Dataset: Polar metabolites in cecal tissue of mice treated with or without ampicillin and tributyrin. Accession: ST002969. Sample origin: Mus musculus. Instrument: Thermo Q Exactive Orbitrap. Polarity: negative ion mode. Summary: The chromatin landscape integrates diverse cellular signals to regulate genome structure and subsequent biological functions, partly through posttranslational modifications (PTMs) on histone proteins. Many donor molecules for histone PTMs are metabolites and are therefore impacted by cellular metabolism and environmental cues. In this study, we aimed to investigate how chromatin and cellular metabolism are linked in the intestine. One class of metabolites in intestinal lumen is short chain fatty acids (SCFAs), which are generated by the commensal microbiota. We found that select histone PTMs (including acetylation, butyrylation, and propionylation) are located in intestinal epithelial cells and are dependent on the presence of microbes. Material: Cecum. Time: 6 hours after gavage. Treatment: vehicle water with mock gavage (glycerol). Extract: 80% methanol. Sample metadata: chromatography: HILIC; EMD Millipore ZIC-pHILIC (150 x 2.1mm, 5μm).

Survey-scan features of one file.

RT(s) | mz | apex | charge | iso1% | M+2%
170 | 171.103 | 7.1e5 | - | - | -
170 | 171.114 | 5.5e5 | - | - | -
170 | 329.190 | 4.4e5 | 1 | 16 | -
170 | 159.103 | 3.5e5 | - | - | -
170 | 333.198 | 3.3e5 | - | - | -
170 | 540.331 | 3.3e7 | 1 | 27 | 6
170 | 568.362 | 1.8e7 | 1 | 30 | 5
170 | 556.325 | 9.4e6 | 1 | 27 | 5
170 | 584.357 | 5.9e6 | 1 | 29 | 6
170 | 564.331 | 4.6e6 | 1 | 29 | -
170 | 471.312 | 4.4e6 | 1 | 31 | -
170 | 566.347 | 4.3e6 | 1 | 28 | -
170 | 498.290 | 3.6e6 | 1 | 29 | -
170 | 524.278 | 3.0e6 | 1 | 28 | -
170 | 457.333 | 2.5e6 | 1 | 34 | -
170 | 512.269 | 1.9e6 | 1 | 28 | -
170 | 483.116 | 1.8e6 | 1 | 17 | -
170 | 438.294 | 1.5e6 | 1 | 25 | -
170 | 580.326 | 1.5e6 | 1 | 31 | -
170 | 582.342 | 1.4e6 | 1 | 22 | -
170 | 487.307 | 1.3e6 | 1 | 33 | -
170 | 588.331 | 1.1e6 | 1 | 31 | -
170 | 554.346 | 8.7e5 | 1 | 30 | -
170 | 538.315 | 7.0e5 | 1 | 26 | -
170 | 473.329 | 6.8e5 | 1 | 33 | -
170 | 528.310 | 6.5e5 | 1 | 27 | -
170 | 485.327 | 6.3e5 | 1 | 29 | -
170 | 508.341 | 5.4e5 | 1 | 46 | -
170 | 447.312 | 4.3e5 | 1 | 33 | -
170 | 502.294 | 3.9e5 | - | - | -
170 | 612.331 | 3.7e5 | 1 | 37 | -
170 | 487.343 | 3.4e5 | 1 | 33 | -
170 | 664.419 | 3.3e5 | - | - | -
170 | 551.304 | 3.3e5 | - | - | -
170 | 526.318 | 3.3e5 | 1 | 27 | -
170 | 501.322 | 3.3e5 | 1 | 38 | -
170 | 604.326 | 3.2e5 | 1 | 42 | -
170 | 503.338 | 3.1e5 | 1 | 28 | -
172 | 391.285 | 1.0e7 | 1 | 26 | 4
172 | 115.076 | 8.5e6 | - | - | -
172 | 407.280 | 4.1e6 | 1 | 25 | 4
172 | 242.176 | 4.0e6 | 1 | 14 | -
172 | 248.080 | 3.6e6 | 2 | 33 | -
172 | 237.124 | 2.9e6 | 1 | 13 | 2
172 | 149.061 | 2.3e6 | 1 | 8 | -
172 | 149.001 | 2.1e6 | 1 | 4 | -
172 | 112.986 | 1.9e6 | - | - | -
172 | 437.291 | 1.3e6 | - | - | -
172 | 405.265 | 1.2e6 | 1 | 24 | -
172 | 129.092 | 1.2e6 | - | - | -
172 | 145.087 | 9.1e5 | - | - | -
172 | 138.020 | 9.1e5 | - | - | -
172 | 225.017 | 9.1e5 | - | - | -
172 | 188.039 | 8.7e5 | - | - | -
172 | 241.072 | 7.1e5 | 2 | 27 | -
172 | 215.093 | 6.6e5 | - | - | -
172 | 101.061 | 6.2e5 | - | - | -
172 | 329.233 | 6.1e5 | 1 | 18 | -
172 | 228.160 | 5.7e5 | - | - | -
172 | 214.145 | 5.5e5 | - | - | -
172 | 271.061 | 5.4e5 | 1 | 14 | -
172 | 129.056 | 4.9e5 | - | - | -
172 | 207.012 | 4.6e5 | - | - | -
172 | 257.082 | 4.4e5 | 1 | 14 | -
172 | 154.087 | 4.4e5 | - | - | -
172 | 297.134 | 4.3e5 | - | - | -
172 | 255.088 | 3.7e5 | - | - | -
172 | 261.134 | 3.6e5 | - | - | -
172 | 175.098 | 3.5e5 | - | - | -
172 | 68.996 | 3.4e5 | - | - | -
172 | 159.066 | 3.1e5 | - | - | -
172 | 514.284 | 2.1e7 | 1 | 30 | 4
172 | 453.286 | 2.0e7 | 1 | 28 | 4
172 | 500.278 | 8.3e6 | 1 | 25 | -
172 | 480.310 | 5.7e6 | 1 | 26 | 4
172 | 478.294 | 4.2e6 | 1 | 28 | -
172 | 599.320 | 3.7e6 | 1 | 28 | 16
172 | 451.270 | 3.6e6 | - | - | -
172 | 452.278 | 3.6e6 | - | - | -
172 | 464.315 | 2.2e6 | 1 | 35 | -
172 | 593.335 | 2.0e6 | 1 | 40 | -
172 | 799.573 | 1.8e6 | 1 | 47 | -
172 | 476.278 | 1.7e6 | 1 | 26 | -
172 | 524.299 | 1.6e6 | 1 | 23 | 48
172 | 783.578 | 1.5e6 | 1 | 55 | -
172 | 591.319 | 1.5e6 | 1 | 39 | -
172 | 462.299 | 1.3e6 | 1 | 40 | -
172 | 498.263 | 1.2e6 | 1 | 34 | -
172 | 497.167 | 1.0e6 | 1 | 29 | -
172 | 619.289 | 9.9e5 | - | - | -
172 | 449.327 | 9.5e5 | 1 | 25 | -
172 | 571.289 | 9.4e5 | 1 | 29 | 8
172 | 597.305 | 7.4e5 | 1 | 28 | -
172 | 815.567 | 7.0e5 | - | - | -
172 | 595.289 | 5.4e5 | 1 | 21 | -
172 | 494.325 | 5.2e5 | 1 | 50 | -
172 | 522.284 | 4.6e5 | 1 | 41 | -
172 | 466.331 | 4.5e5 | 1 | 26 | -
172 | 482.120 | 4.2e5 | - | - | -
172 | 450.263 | 3.6e5 | - | - | -
172 | 589.304 | 3.3e5 | - | - | -
172 | 570.342 | 3.3e5 | 1 | 28 | -
172 | 526.351 | 3.2e5 | 1 | 35 | -
174 | 657.391 | 1.0e6 | 1 | 42 | -
183 | 128.010 | 4.2e5 | - | - | -
183 | 116.929 | 3.5e5 | - | - | -
184 | 89.025 | 6.0e5 | - | - | -
184 | 82.041 | 4.2e5 | - | - | -
194 | 75.009 | 1.4e7 | 1 | 2 | -
201 | 187.007 | 1.2e6 | 1 | 8 | 4
205 | 153.019 | 3.1e5 | 1 | 7 | -
210 | 203.002 | 6.2e5 | 1 | 8 | 5
231 | 82.030 | 3.4e5 | - | - | -
233 | 98.949 | 1.5e6 | - | - | -
233 | 100.946 | 5.0e5 | - | - | -
237 | 65.014 | 8.8e5 | - | - | -
237 | 107.044 | 7.9e5 | - | - | -
237 | 92.026 | 7.1e5 | - | - | -
237 | 66.010 | 4.6e5 | - | - | -
237 | 131.036 | 3.3e5 | - | - | -
239 | 112.986 | 1.6e6 | 1 | 3 | -
240 | 172.991 | 8.9e6 | 1 | 6 | 5
240 | 65.998 | 5.1e5 | - | - | -
242 | 91.030 | 6.3e5 | - | - | -
242 | 82.030 | 3.6e5 | - | - | -
242 | 130.041 | 3.2e5 | - | - | -
244 | 145.052 | 6.6e5 | - | - | -
244 | 133.052 | 4.5e5 | - | - | -
246 | 321.044 | 4.1e5 | 1 | 18 | -
253 | 337.039 | 1.2e6 | 1 | 17 | 4
254 | 857.518 | 1.7e6 | 1 | 51 | -
257 | 114.936 | 4.2e7 | 1 | 2 | 45
257 | 203.869 | 3.2e6 | 1 | 3 | 85
257 | 207.865 | 6.5e5 | - | - | -
257 | 123.902 | 3.5e5 | - | - | -
257 | 115.933 | 3.3e5 | - | - | -
257 | 455.317 | 1.1e6 | 1 | 33 | 5
259 | 188.039 | 1.1e6 | 1 | 9 | 6
259 | 182.046 | 3.1e5 | - | - | -
259 | 861.549 | 1.6e6 | - | - | -
259 | 859.533 | 1.1e6 | 1 | 45 | -
263 | 188.986 | 1.7e7 | 1 | 7 | 4
265 | 862.553 | 7.8e5 | 1 | 62 | 27
266 | 116.907 | 5.3e6 | 1 | 1 | 94
266 | 120.901 | 1.6e6 | - | - | -
266 | 160.897 | 1.0e6 | 1 | 3 | 102
266 | 239.997 | 4.4e5 | 1 | 11 | -
266 | 164.891 | 3.6e5 | - | - | -
266 | 835.533 | 2.2e6 | - | - | -
266 | 833.519 | 1.6e6 | - | - | -
270 | 106.041 | 2.0e7 | 1 | 5 | -
270 | 83.025 | 4.0e6 | 1 | 3 | -
270 | 107.036 | 2.5e6 | 1 | 4 | -
270 | 109.041 | 1.5e6 | 1 | 4 | 5
270 | 110.036 | 1.3e6 | 1 | 5 | -
270 | 82.041 | 1.3e6 | 1 | 3 | -
270 | 65.014 | 1.1e6 | - | - | -
270 | 145.052 | 1.0e6 | 1 | 9 | -
270 | 92.026 | 9.8e5 | 1 | 5 | -
270 | 132.057 | 9.5e5 | 1 | 7 | 5
270 | 91.030 | 8.4e5 | 1 | 6 | 6
270 | 120.057 | 7.0e5 | 1 | 8 | 4
270 | 133.052 | 6.9e5 | 1 | 6 | 6
270 | 121.052 | 6.7e5 | 1 | 4 | -
270 | 66.010 | 6.2e5 | - | - | -
270 | 68.014 | 6.1e5 | - | - | -
270 | 131.036 | 4.6e5 | - | - | -
270 | 82.030 | 4.6e5 | - | - | -
270 | 130.041 | 4.4e5 | 1 | 8 | -
270 | 134.036 | 3.6e5 | 1 | 7 | -
270 | 159.068 | 3.5e5 | - | - | -
270 | 171.068 | 3.5e5 | - | - | -
270 | 69.009 | 3.4e5 | - | - | -
270 | 157.052 | 3.4e5 | - | - | -
270 | 107.025 | 3.4e5 | 1 | 5 | -
270 | 150.067 | 3.4e5 | - | - | -
270 | 147.068 | 3.3e5 | - | - | -
270 | 136.052 | 3.2e5 | - | - | -
270 | 163.063 | 3.2e5 | - | - | -
272 | 834.528 | 2.1e6 | - | - | -
272 | 836.541 | 1.3e6 | 1 | 38 | -
274 | 91.030 | 4.1e5 | - | - | -
277 | 180.034 | 8.4e5 | 1 | 6 | -
281 | 173.987 | 5.5e5 | 1 | 4 | 4
281 | 166.054 | 3.3e5 | 1 | 9 | -
283 | 207.012 | 1.7e7 | 1 | 10 | 5
285 | 135.971 | 5.0e5 | - | - | -
285 | 129.056 | 4.6e5 | 1 | 6 | -
287 | 199.007 | 1.1e6 | 1 | 8 | -
287 | 99.020 | 4.1e5 | - | - | -
288 | 115.076 | 3.5e6 | 1 | 7 | -
288 | 137.024 | 9.6e5 | 1 | 7 | -
289 | 568.362 | 4.5e6 | 1 | 30 | 5
289 | 498.290 | 3.1e6 | 1 | 29 | -
289 | 584.357 | 2.7e6 | 1 | 30 | 7
289 | 566.347 | 1.1e6 | 1 | 33 | -
289 | 580.326 | 7.8e5 | 1 | 30 | -
289 | 483.116 | 6.6e5 | 1 | 21 | 5
289 | 582.342 | 6.1e5 | 1 | 34 | -
290 | 204.981 | 8.0e6 | 1 | 6 | 4
290 | 242.176 | 2.5e6 | 1 | 14 | -
290 | 171.012 | 2.3e6 | - | - | -
290 | 183.066 | 2.1e6 | 1 | 10 | -
290 | 237.124 | 1.7e6 | 1 | 12 | -
290 | 174.023 | 7.7e5 | 1 | 9 | -
290 | 181.992 | 5.4e5 | 1 | 10 | 6
290 | 133.992 | 4.0e5 | - | - | -
290 | 154.087 | 3.6e5 | 1 | 7 | -
290 | 247.028 | 3.6e5 | - | - | -
290 | 241.072 | 3.6e5 | 2 | 34 | -
290 | 162.903 | 3.4e5 | - | - | -
290 | 121.041 | 3.1e5 | - | - | -
290 | 540.331 | 1.1e7 | 1 | 29 | 6
290 | 556.325 | 5.2e6 | 1 | 29 | 7
290 | 471.311 | 2.4e6 | 1 | 33 | -
290 | 524.278 | 1.5e6 | 1 | 31 | -
290 | 512.269 | 1.5e6 | 1 | 30 | -
290 | 564.331 | 1.2e6 | 1 | 35 | -
290 | 457.332 | 1.1e6 | 1 | 31 | 7
290 | 462.299 | 9.5e5 | 1 | 31 | -
290 | 487.307 | 9.4e5 | 1 | 33 | -
290 | 526.294 | 3.9e5 | 1 | 36 | -
290 | 528.310 | 3.7e5 | 1 | 27 | 13
290 | 502.294 | 3.2e5 | 1 | 39 | -
292 | 391.285 | 1.3e7 | 1 | 26 | 4
292 | 149.061 | 9.6e6 | 1 | 10 | -
292 | 248.080 | 4.8e6 | 2 | 28 | -
292 | 129.019 | 1.8e6 | 1 | 7 | -
292 | 219.015 | 1.4e6 | 1 | 6 | -
292 | 160.040 | 1.2e6 | - | - | -
292 | 255.088 | 7.2e5 | 2 | 26 | -
292 | 137.028 | 6.6e5 | - | - | -
292 | 405.264 | 6.6e5 | 1 | 26 | -
292 | 111.009 | 6.3e5 | - | - | -
292 | 127.076 | 5.9e5 | - | - | -
292 | 187.061 | 5.8e5 | 1 | 8 | -
292 | 228.160 | 4.2e5 | - | - | -
292 | 99.009 | 4.0e5 | - | - | -
292 | 273.077 | 4.0e5 | 1 | 19 | -
292 | 145.087 | 3.5e5 | - | - | -
292 | 131.071 | 3.5e5 | - | - | -
292 | 249.078 | 3.4e5 | 2 | 33 | -
292 | 514.284 | 8.8e6 | 1 | 29 | 3
292 | 500.278 | 4.9e6 | 1 | 29 | -
292 | 480.310 | 3.8e6 | 1 | 25 | 4
292 | 783.578 | 3.3e6 | 1 | 52 | 15
292 | 478.294 | 3.2e6 | 1 | 26 | -
292 | 452.278 | 2.8e6 | - | - | -
292 | 451.270 | 2.3e6 | - | - | -
292 | 464.315 | 1.5e6 | 1 | 26 | -
292 | 497.167 | 1.5e6 | 1 | 26 | 6
292 | 476.278 | 1.1e6 | 1 | 26 | -
292 | 438.294 | 1.1e6 | 1 | 28 | -
292 | 498.263 | 8.3e5 | 1 | 29 | -
292 | 449.327 | 7.1e5 | 1 | 30 | 5
294 | 437.291 | 1.2e6 | - | - | -
294 | 788.545 | 4.7e6 | 1 | 49 | 12
294 | 786.529 | 1.9e6 | 1 | 49 | -
294 | 810.529 | 1.7e6 | 1 | 49 | -
294 | 812.544 | 7.7e5 | 1 | 46 | 20
294 | 838.560 | 6.2e5 | 1 | 47 | 15
294 | 760.514 | 4.9e5 | 1 | 41 | -
295 | 101.061 | 6.8e6 | 1 | 6 | -
295 | 60.009 | 1.4e6 | - | - | -
295 | 214.145 | 3.2e5 | 1 | 10 | -
297 | 125.036 | 5.1e5 | - | - | -
299 | 145.052 | 8.9e5 | - | - | -
299 | 107.044 | 8.8e5 | - | - | -
299 | 132.057 | 8.7e5 | - | - | -
299 | 91.030 | 6.5e5 | - | - | -
299 | 121.052 | 5.9e5 | - | - | -
299 | 133.052 | 5.3e5 | - | - | -
299 | 118.041 | 4.3e5 | - | - | -
299 | 131.036 | 3.9e5 | - | - | -
299 | 148.052 | 3.5e5 | - | - | -
299 | 163.063 | 3.5e5 | - | - | -
299 | 159.068 | 3.4e5 | - | - | -
299 | 157.052 | 3.3e5 | - | - | -
299 | 134.036 | 3.2e5 | - | - | -
299 | 171.068 | 3.2e5 | - | - | -
324 | 405.264 | 3.1e5 | 1 | 31 | -
325 | 241.072 | 5.7e5 | 2 | 25 | -
327 | 397.004 | 6.1e5 | - | - | -
328 | 599.320 | 8.7e5 | 1 | 33 | 7
330 | 441.013 | 1.3e6 | 1 | 16 | 96
330 | 458.003 | 6.1e5 | 1 | 14 | 97
330 | 445.007 | 4.5e5 | 1 | 15 | -
330 | 593.335 | 4.1e5 | 1 | 45 | 9
331 | 395.007 | 5.8e5 | 1 | 15 | -
331 | 142.957 | 5.8e5 | - | - | -
331 | 91.030 | 4.4e5 | - | - | -
331 | 540.969 | 1.3e6 | 1 | 16 | 50
331 | 538.972 | 9.9e5 | 1 | 17 | -
333 | 88.040 | 5.9e5 | 1 | 5 | -
333 | 524.299 | 4.0e5 | - | - | -
339 | 571.289 | 3.2e5 | - | - | -
341 | 521.006 | 3.6e5 | 1 | 17 | 98
343 | 485.327 | 9.2e5 | 1 | 32 | 6
346 | 514.284 | 8.0e6 | 1 | 29 | 4
348 | 124.991 | 3.8e5 | - | - | -
348 | 131.071 | 3.5e5 | - | - | -
352 | 89.025 | 4.1e5 | - | - | -
357 | 106.041 | 7.8e6 | 1 | 6 | 1
357 | 107.036 | 1.4e6 | 1 | 4 | -
357 | 132.057 | 6.1e5 | - | - | -
357 | 82.041 | 5.4e5 | - | - | -
357 | 145.052 | 5.1e5 | - | - | -
357 | 91.030 | 4.5e5 | - | - | -
359 | 111.020 | 1.2e7 | 1 | 5 | 1
361 | 87.045 | 2.5e7 | 1 | 5 | -
361 | 114.936 | 4.5e5 | - | - | -
374 | 91.030 | 3.2e5 | - | - | -
380 | 57.975 | 1.4e6 | - | - | -
380 | 121.029 | 1.2e6 | 1 | 7 | -
380 | 453.285 | 9.3e6 | 1 | 26 | 5
380 | 815.568 | 1.0e6 | 1 | 55 | 17
382 | 407.280 | 3.2e6 | 1 | 26 | 4
389 | 657.391 | 6.8e5 | 1 | 37 | 10
393 | 210.008 | 5.0e5 | 1 | 9 | 6
393 | 166.054 | 3.7e5 | - | - | -
393 | 114.936 | 3.4e5 | - | - | -
397 | 91.030 | 3.1e5 | - | - | -
399 | 114.936 | 3.1e5 | - | - | -
406 | 114.936 | 3.3e5 | - | - | -
408 | 128.010 | 3.8e5 | - | - | -
410 | 166.054 | 4.3e5 | - | - | -
410 | 91.030 | 4.0e5 | 1 | 7 | -
412 | 133.992 | 3.2e6 | 1 | 3 | 5
412 | 80.965 | 3.4e5 | - | - | -
416 | 85.030 | 1.3e6 | 1 | 5 | -
416 | 88.040 | 6.1e5 | - | - | -
432 | 82.041 | 3.8e5 | - | - | -
435 | 134.047 | 3.7e6 | 1 | 6 | -
435 | 312.095 | 1.9e6 | 1 | 11 | -
435 | 87.045 | 4.2e5 | - | - | -
435 | 110.036 | 3.7e5 | - | - | -
435 | 266.089 | 3.3e5 | 1 | 10 | -
436 | 541.172 | 7.0e5 | 1 | 24 | 4
443 | 137.036 | 2.1e6 | 1 | 7 | 1
447 | 166.054 | 4.9e5 | - | - | -
447 | 112.052 | 4.9e5 | - | - | -
458 | 220.101 | 5.4e6 | 1 | 9 | 4
458 | 132.057 | 5.1e5 | 1 | 8 | -
458 | 82.041 | 4.5e5 | - | - | -
459 | 469.101 | 4.3e5 | 1 | 18 | 5
459 | 441.210 | 3.5e5 | 1 | 21 | 9
468 | 110.976 | 4.6e6 | 1 | 1 | 5
476 | 73.029 | 1.2e6 | - | - | -
478 | 355.045 | 3.8e5 | 1 | 14 | -
480 | 82.954 | 1.5e6 | - | - | -
480 | 84.951 | 4.8e5 | - | - | -
483 | 111.020 | 4.4e6 | 1 | 4 | -
483 | 243.062 | 4.3e6 | 1 | 9 | 1
483 | 289.068 | 8.6e5 | 1 | 12 | -
484 | 495.118 | 5.6e5 | 1 | 20 | 4
484 | 487.132 | 3.7e5 | 1 | 21 | 7
485 | 327.024 | 3.4e5 | 1 | 11 | 33
489 | 112.052 | 3.9e5 | - | - | -
497 | 87.009 | 4.0e5 | - | - | -
497 | 71.014 | 3.4e5 | - | - | -
501 | 112.052 | 3.4e5 | 1 | 5 | -
503 | 135.031 | 5.6e6 | 1 | 5 | -
505 | 115.004 | 7.8e5 | - | - | -
506 | 112.052 | 3.5e5 | - | - | -
510 | 132.057 | 5.9e5 | 1 | 9 | -
510 | 82.041 | 4.1e5 | - | - | -
510 | 91.030 | 3.1e5 | - | - | -
530 | 166.054 | 5.6e5 | - | - | -
541 | 129.019 | 2.0e6 | 1 | 5 | -
543 | 191.020 | 1.7e6 | - | - | -
549 | 164.072 | 9.2e5 | 1 | 9 | -
551 | 174.099 | 8.1e5 | - | - | -
553 | 128.010 | 5.0e5 | - | - | -
558 | 166.018 | 1.2e6 | - | - | -
558 | 218.103 | 5.6e5 | 1 | 11 | -
558 | 88.040 | 5.0e5 | - | - | -
566 | 130.087 | 1.3e6 | 1 | 7 | -
566 | 137.104 | 6.2e5 | - | - | -
568 | 107.036 | 9.7e5 | - | - | -
568 | 109.041 | 5.1e5 | - | - | -
568 | 82.041 | 3.6e5 | - | - | -
568 | 145.052 | 3.4e5 | - | - | -
574 | 126.905 | 4.1e5 | - | - | -
576 | 103.040 | 2.2e6 | 1 | 5 | -
576 | 236.005 | 4.8e5 | - | - | -
577 | 267.073 | 3.1e6 | 1 | 12 | -
579 | 63.992 | 4.1e5 | - | - | -
579 | 135.031 | 3.1e5 | - | - | -
581 | 59.014 | 3.1e5 | - | - | -
587 | 61.988 | 5.7e7 | 1 | 0 | -
587 | 254.015 | 1.5e6 | 1 | 7 | -
587 | 126.905 | 4.4e5 | - | - | -
593 | 487.237 | 8.2e5 | 1 | 27 | 3
595 | 146.966 | 1.4e6 | - | - | -
600 | 106.041 | 3.7e6 | - | - | -
600 | 107.036 | 9.9e5 | - | - | -
600 | 145.052 | 4.4e5 | - | - | -
600 | 132.057 | 3.6e5 | - | - | -
607 | 462.192 | 1.0e6 | 1 | 22 | 3
612 | 187.042 | 7.8e5 | 1 | 6 | -
